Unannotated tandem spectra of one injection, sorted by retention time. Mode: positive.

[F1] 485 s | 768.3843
Mass	intensity %
89.0581	7
103.0761	16
147.1004	14
177.1182	9
217.1090	8
281.0521	47
282.0521	14
283.0453	12
299.0619	100
300.0601	34
301.0591	20
429.2727	6
525.3651	6
768.3840	27

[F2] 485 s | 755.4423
Mass	intensity %
101.0608	3
103.0762	8
155.0720	3
177.1181	4
221.0861	3
239.0955	4
301.0574	4
385.3203	3
401.1695	4
611.3625	7
612.3737	3
613.3691	3
655.3599	8
755.4434	100

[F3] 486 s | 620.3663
Mass	intensity %
103.0753	51
147.1020	25
207.0872	27
221.0847	56
239.0948	68
251.1120	21
393.9713	24
455.9880	24
475.9922	22
477.9873	27
540.0048	100
558.0137	34
618.2850	36
618.7862	39

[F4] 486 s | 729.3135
Mass	intensity %
103.0757	3
155.0706	1
281.0527	2
282.0513	2
283.0479	4
284.0497	1
299.0616	4
300.0612	5
301.0594	13
302.0591	3
726.3587	2
726.4304	1
727.3644	2
729.3140	100

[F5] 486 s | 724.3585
Mass	intensity %
103.0747	8
133.0867	3
147.1015	5
281.0514	40
282.0522	10
283.0472	7
284.0495	2
299.0622	100
300.0624	21
301.0599	18
302.0612	2
323.0971	2
724.3575	11

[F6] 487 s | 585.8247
Mass	intensity %
103.0756	100
133.0894	18
147.0464	36
147.1020	45
151.0844	20
156.1752	49
173.0976	24
225.0457	40
251.1119	19
363.1984	21
481.1710	27
525.1948	19
554.2838	18
583.3398	27

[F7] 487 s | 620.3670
Mass	intensity %
103.0760	83
147.1021	36
207.0860	32
221.0846	58
239.0947	79
240.0976	20
251.1116	26
393.9720	28
477.9886	43
540.0059	100
558.0158	36
618.2856	42
618.7872	28
620.3640	27

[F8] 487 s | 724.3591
Mass	intensity %
103.0748	9
123.0910	3
133.0865	5
147.0473	3
147.1002	6
177.1143	3
281.0515	40
282.0526	14
283.0488	9
299.0613	100
300.0630	27
301.0601	14
302.0584	3
724.3568	14

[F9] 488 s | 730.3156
Mass	intensity %
149.0678	5
150.0733	5
151.0833	5
155.0703	4
173.0830	6
193.0966	6
283.0440	4
300.0658	5
301.0622	12
302.0564	8
365.1705	5
727.3588	5
728.3454	7
730.3171	100

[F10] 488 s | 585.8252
Mass	intensity %
103.0758	100
104.0776	35
146.0758	21
147.0469	26
147.1027	31
151.0843	31
156.1743	54
185.0793	20
225.0437	23
320.1409	22
407.2265	36
582.3045	21
583.2952	79
584.2935	38

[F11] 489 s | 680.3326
Mass	intensity %
103.0758	7
123.0922	4
147.1032	3
155.0700	3
184.0746	4
281.0515	53
282.0514	16
283.0473	7
299.0617	100
300.0620	30
301.0594	15
302.0591	3
323.0967	3
680.3304	8

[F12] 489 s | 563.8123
Mass	intensity %
103.0759	100
147.1025	31
207.0332	18
225.0418	52
227.0291	21
265.0766	18
299.0615	33
301.1617	18
311.0960	23
319.1749	25
389.2159	20
407.2297	21
509.2506	17
553.2793	17

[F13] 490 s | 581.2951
Mass	intensity %
103.0765	2
123.0928	1
147.0476	1
147.1026	1
149.1076	1
167.1189	4
193.0968	1
223.0767	1
285.0125	1
315.1776	1
387.3359	1
579.4241	1
581.2962	100

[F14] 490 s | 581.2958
Mass	intensity %
103.0750	1
123.0913	1
167.1185	2
387.3362	1
581.2966	100

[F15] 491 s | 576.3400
Mass	intensity %
103.0754	100
147.0471	15
147.1020	28
163.0605	29
167.1194	16
181.0700	22
207.0862	60
219.0883	17
221.0844	96
239.0950	96
240.0971	19
241.0935	20
251.1146	24
576.3406	22

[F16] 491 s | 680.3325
Mass	intensity %
103.0751	6
123.0917	3
147.1008	3
271.1518	3
281.0504	44
282.0522	11
283.0484	10
299.0615	100
300.0621	25
301.0590	17
302.0607	3
323.1002	2
495.4029	2
680.3279	7

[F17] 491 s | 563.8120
Mass	intensity %
103.0756	100
133.0890	24
147.0472	32
147.1027	24
148.1045	18
175.0581	18
177.1166	17
207.0349	37
226.0416	21
241.0364	18
253.1710	18
288.1425	18
307.2618	25
433.2441	24

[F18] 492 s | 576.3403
Mass	intensity %
103.0754	100
123.0915	31
163.0611	17
181.0684	16
207.0882	35
221.0837	29
222.0866	17
239.0950	70
251.1131	26
271.1544	18
387.3405	16
574.2599	49
574.7619	64
576.3433	16

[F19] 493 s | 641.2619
Mass	intensity %
103.0754	1
123.0901	1
133.0853	1
281.0508	2
282.0515	1
283.0474	4
284.0469	1
285.0461	1
299.0615	2
300.0616	3
301.0589	7
302.0580	1
303.0588	1
641.2632	100

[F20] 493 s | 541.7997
Mass	intensity %
103.0759	41
147.0490	20
149.0434	13
189.0929	15
207.0893	12
225.0430	31
226.0442	13
299.0584	20
311.0990	19
319.1711	13
481.1689	13
498.2814	19
539.2693	100
540.2701	36

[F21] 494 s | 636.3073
Mass	intensity %
103.0755	6
133.0875	2
147.1023	4
281.0510	45
282.0532	11
283.0468	6
299.0623	100
300.0622	31
301.0596	16
302.0611	3
636.3036	4

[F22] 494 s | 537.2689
Mass	intensity %
106.0650	1
108.0683	1
123.0918	4
123.1192	1
149.0709	1
207.0863	1
225.0441	1
307.1068	1
363.1703	1
387.3366	1
441.2124	1
497.2768	4
498.2815	1
537.2699	100

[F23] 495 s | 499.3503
Mass	intensity %
121.0739	5
149.0449	5
172.0976	5
186.1134	5
225.0406	5
268.1148	5
355.2743	14
356.2762	11
399.2605	100
400.2656	27
441.2126	13
442.2202	5
497.2782	46
499.3497	59

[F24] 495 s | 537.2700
Mass	intensity %
103.0747	1
106.0654	1
108.0697	1
123.0921	9
124.0984	1
281.0530	1
363.1790	1
387.3378	3
388.3366	1
413.3149	1
441.2123	1
497.2774	6
498.2830	2
537.2700	100

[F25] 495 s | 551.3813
Mass	intensity %
103.0744	7
123.0920	4
167.1220	3
343.0085	3
405.2848	5
407.3024	9
433.2794	5
449.2755	13
450.2813	5
451.2921	100
452.2956	30
453.2983	6
549.3661	6
551.3804	62

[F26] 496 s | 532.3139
Mass	intensity %
103.0751	93
123.0912	100
149.0710	39
167.0826	30
207.0881	32
221.0861	47
239.0950	59
240.0956	25
277.1544	28
307.1099	26
363.1691	24
387.3383	25
429.3086	48
430.3134	33

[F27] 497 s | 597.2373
Mass	intensity %
103.0770	1
123.0912	1
267.1293	1
282.0500	1
283.0495	2
284.0489	1
285.0478	1
299.0611	1
300.0611	2
301.0605	6
302.0608	2
303.0604	1
498.2795	1
597.2374	100

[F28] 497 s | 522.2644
Mass	intensity %
103.0756	15
123.0918	5
147.1043	7
149.0727	9
199.0937	5
275.1471	6
299.0621	6
301.1635	7
403.2944	10
425.2745	26
509.2622	6
519.2606	15
520.2637	8
522.2642	100

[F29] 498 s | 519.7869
Mass	intensity %
103.0761	100
147.1017	38
149.0708	22
207.0291	20
225.0434	26
299.0621	24
301.1569	35
329.2230	22
385.2846	41
403.2971	40
404.2997	22
421.2359	21
435.2244	23
517.2958	21

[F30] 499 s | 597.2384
Mass	intensity %
103.0770	4
147.0472	1
193.1009	2
225.0538	1
273.0305	2
281.0499	2
283.0478	4
284.0545	2
295.2615	2
299.0688	1
300.0645	2
301.0615	5
359.0325	2
597.2390	100

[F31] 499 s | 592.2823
Mass	intensity %
103.0748	27
123.0816	28
147.1028	12
149.0755	11
281.0485	41
282.0515	19
283.0465	10
297.1253	36
299.0627	100
300.0634	23
301.0628	27
359.0310	11
371.0681	11
553.3009	12

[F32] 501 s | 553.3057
Mass	intensity %
123.0944	16
124.9533	5
158.0844	5
167.1221	7
172.0955	7
173.1104	5
300.0615	6
301.0617	10
407.3047	5
451.2929	32
452.3035	9
550.6377	5
551.3851	17
553.3062	100

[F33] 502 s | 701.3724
Mass	intensity %
103.0760	8
155.0687	4
184.0762	10
271.1478	4
349.1940	12
350.1931	5
523.2330	4
539.3069	4
698.3654	9
698.8677	11
699.3628	8
699.4482	4
699.8659	6
701.3722	100

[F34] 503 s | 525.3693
Mass	intensity %
103.0780	2
133.0853	2
167.0822	3
229.1177	2
381.2885	22
382.2944	6
407.2767	2
425.2809	100
425.3536	2
426.2838	23
427.2882	4
522.7663	4
525.3700	62

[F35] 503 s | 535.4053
Mass	intensity %
106.0653	6
108.0694	14
123.0933	100
124.0955	10
149.0726	7
175.0511	2
193.0987	3
271.1585	6
309.2834	3
387.3410	21
388.3409	7
413.3172	9
414.3221	3
535.4071	3

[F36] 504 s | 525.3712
Mass	intensity %
89.0628	7
124.0917	7
151.0947	6
155.0758	6
172.0949	7
255.2407	7
359.0292	7
381.2887	17
382.2982	7
425.2812	100
426.2842	30
427.2892	8
523.3619	11
525.3703	60

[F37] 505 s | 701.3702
Mass	intensity %
184.0739	3
349.1913	9
350.1962	2
523.2338	5
524.2360	2
555.3662	2
599.3608	4
601.3755	3
698.3657	7
698.8649	6
699.3672	7
699.4472	11
699.8624	4
701.3710	100

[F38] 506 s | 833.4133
Mass	intensity %
103.0766	4
123.0903	4
147.1025	5
149.0726	5
155.0773	4
173.0798	5
271.1546	8
387.3394	5
419.2182	5
535.4048	3
562.3879	4
831.4171	6
831.5257	3
833.4131	100

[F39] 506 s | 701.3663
Mass	intensity %
147.1007	3
172.0974	11
349.1883	8
350.1914	3
375.1635	2
523.2288	5
555.3671	3
599.3549	7
600.3593	2
698.3609	11
698.8563	7
699.3615	6
699.4429	20
701.3665	100

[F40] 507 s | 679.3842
Mass	intensity %
123.0813	76
149.0715	50
167.0827	15
271.1448	100
272.1485	14
297.1214	17
315.1437	16
323.1152	14
327.2065	27
385.3186	18
445.1876	19
501.2484	14
676.8489	11
677.3493	14

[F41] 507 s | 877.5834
Mass	intensity %
103.0758	2
133.0896	3
247.2004	2
309.2783	5
310.2813	11
311.2828	3
365.1658	3
419.2044	2
553.3036	10
554.3063	4
874.4478	2
874.9443	4
875.4122	5
877.5838	100

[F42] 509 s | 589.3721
Mass	intensity %
95.0854	3
105.0690	3
121.0651	3
123.0804	97
124.0834	12
149.0698	4
297.1218	100
298.1251	20
419.1948	31
420.1956	13
421.1967	3
475.2558	7
476.2571	6
587.4092	6

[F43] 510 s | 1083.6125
Mass	intensity %
155.0677	3
451.2935	10
452.2981	3
476.2587	3
532.3254	2
551.3800	69
552.3823	24
553.3014	100
553.3856	8
554.3042	39
555.3064	6
555.3785	2
556.3106	2
557.3820	4

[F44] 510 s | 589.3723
Mass	intensity %
115.0768	15
123.0804	56
133.0817	10
149.0709	11
193.0948	12
297.1241	56
298.1240	12
309.2783	12
331.1748	10
419.1927	17
477.2249	9
586.3718	11
587.4086	100
587.4703	12

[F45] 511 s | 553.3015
Mass	intensity %
103.0751	2
376.1704	2
407.3015	19
408.3069	5
451.2925	83
452.2950	32
453.2993	6
551.3789	55
553.3017	100

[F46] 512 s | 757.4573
Mass	intensity %
103.0739	2
147.0466	1
147.0981	1
151.0868	1
173.0953	1
345.1522	1
453.3116	1
552.3788	1
757.4584	100

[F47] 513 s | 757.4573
Mass	intensity %
103.0751	2
147.0484	1
147.1050	1
149.0734	1
151.0850	1
155.0719	1
173.0974	1
185.1541	1
345.1530	1
453.3072	1
514.8248	1
527.3748	1
755.4017	1
757.4568	100

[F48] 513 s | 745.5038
Mass	intensity %
103.0753	5
145.0698	3
147.0469	3
147.1009	4
163.0586	3
177.0437	3
217.1068	3
299.0630	4
309.2781	4
310.2774	5
311.2808	4
553.2883	3
743.3998	4
745.5037	100

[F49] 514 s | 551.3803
Mass	intensity %
123.0817	5
165.1135	3
166.1059	2
297.1240	5
407.3020	27
408.3074	6
451.2921	100
452.2949	37
453.3045	11
551.3793	86

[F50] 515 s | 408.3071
Mass	intensity %
94.0286	26
104.9999	13
107.0491	13
150.0910	20
164.1071	31
178.1195	22
206.1554	17
221.1759	20
248.1596	25
250.1776	100
251.1804	34
266.1698	27
406.2890	18
406.3784	13

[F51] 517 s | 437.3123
Mass	intensity %
116.9701	6
147.0153	6
151.1248	5
158.0991	5
161.9994	5
173.0105	5
177.0024	6
187.0247	6
314.1617	5
331.1700	5
333.1719	5
337.2744	5
392.2638	5
437.3129	100

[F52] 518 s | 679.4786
Mass	intensity %
123.0920	100
124.0928	17
149.0711	32
167.0819	65
271.1566	25
315.1458	75
387.3367	81
388.3419	31
413.3162	67
414.3199	21
535.4003	50
536.4005	28
579.3878	50
580.3923	25

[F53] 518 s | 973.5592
Mass	intensity %
103.0754	1
155.0711	1
173.0785	1
189.1085	1
365.1719	1
387.3401	1
434.2090	1
503.3293	1
561.2528	1
930.4725	1
969.9592	1
970.4492	1
971.9684	1
973.5603	100

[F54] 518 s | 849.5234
Mass	intensity %
103.0768	19
104.0772	9
133.0866	10
147.1013	15
155.0676	10
225.0443	10
467.3260	10
705.4532	11
749.4437	19
750.4453	9
845.4531	10
846.4407	11
847.4406	25
849.5231	100

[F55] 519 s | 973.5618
Mass	intensity %
103.0768	2
149.0695	1
173.0796	1
217.1312	1
285.0151	1
341.0197	1
365.1685	1
366.1701	1
401.1868	1
553.3932	1
971.4771	1
971.5793	1
971.9681	1
973.5616	100

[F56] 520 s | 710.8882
Mass	intensity %
103.0755	100
147.0465	43
147.1028	37
149.0443	28
151.0871	39
173.0967	22
191.0717	23
191.1295	20
195.1121	24
225.0448	25
235.1569	25
281.0531	21
282.0539	19
299.0612	29

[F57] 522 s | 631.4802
Mass	intensity %
100.0759	26
101.0721	100
103.0755	24
138.0572	12
147.1032	14
149.0738	26
175.0524	11
359.0253	11
413.3248	11
431.3299	11
517.3914	13
561.3800	22
562.3841	12
629.4261	20

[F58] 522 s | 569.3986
Mass	intensity %
109.0664	1
111.0505	1
157.0831	2
172.0959	1
177.1025	1
297.1180	1
387.3129	1
409.3232	4
410.3258	1
453.3101	16
454.3126	5
455.3166	1
487.9552	1
569.3976	100

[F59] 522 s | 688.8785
Mass	intensity %
103.0770	90
133.0857	19
147.0488	32
147.1042	56
149.0439	16
151.0854	36
173.0990	30
184.0754	100
191.0750	18
195.1127	25
281.0522	22
299.0624	30
363.2077	18
641.3339	16

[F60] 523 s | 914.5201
Mass	intensity %
103.0773	75
147.1038	46
177.1111	22
193.0955	22
225.0461	34
235.1000	27
295.1049	18
309.2823	78
313.1204	21
911.4752	46
911.9796	91
912.4802	100
912.9840	46
914.5206	40

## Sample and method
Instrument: maXis
Sample: run type: blank; method: C18 reversed phase, positive mode, LC-MS/MS, maXis Impact
Data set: Swab background analysis of catchall buccal swabs
